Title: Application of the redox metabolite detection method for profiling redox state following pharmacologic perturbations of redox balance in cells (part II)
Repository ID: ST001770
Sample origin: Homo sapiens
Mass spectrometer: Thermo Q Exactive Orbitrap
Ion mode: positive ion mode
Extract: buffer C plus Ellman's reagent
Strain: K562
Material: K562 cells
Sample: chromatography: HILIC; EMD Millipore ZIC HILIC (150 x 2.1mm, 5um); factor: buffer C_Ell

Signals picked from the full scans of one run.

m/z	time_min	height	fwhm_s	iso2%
460.837	11.61	5.0e4	11	-
185.165	11.61	5.0e4	46	-
339.264	11.65	1.1e6	111	-
195.123	11.65	2.6e5	506	-
617.948	11.65	2.3e5	42	-
192.050	11.65	1.9e5	13	-
340.080	11.65	1.6e5	15	-
706.225	11.65	1.2e5	35	-
684.201	11.65	7.1e4	24	-
237.108	11.65	6.1e4	46	-
153.091	11.65	5.9e4	22	-
452.844	11.65	4.8e4	17	-
219.195	11.65	4.7e4	31	-
300.891	11.65	4.7e4	17	-
141.018	11.65	4.6e4	24	-
950.820	11.65	4.5e4	11	-
262.906	11.68	2.3e5	26	-
467.996	11.68	2.0e5	20	-
618.323	11.68	1.3e5	35	-
210.196	11.68	9.0e4	154	-
166.107	11.68	6.2e4	120	-
474.378	11.68	5.4e4	50	-
290.268	11.68	5.4e4	33	-
489.964	11.68	4.5e4	11	-
205.154	11.72	6.7e5	17	-
618.198	11.72	1.7e5	48	-
164.930	11.72	1.2e5	28	-
164.128	11.72	6.0e4	24	-
245.947	11.72	5.0e4	9	-
152.128	11.72	4.7e4	42	-
371.265	11.72	4.6e4	15	-
438.378	11.72	4.5e4	26	-
142.123	11.72	4.5e4	17	-
759.220	11.72	4.4e4	15	-
201.984	11.75	2.5e5	15	-
234.077	11.75	2.5e5	41	-
618.073	11.75	2.1e5	39	-
190.971	11.75	1.9e5	11	-
173.103	11.75	5.7e4	11	-
168.990	11.79	3.8e5	13	-
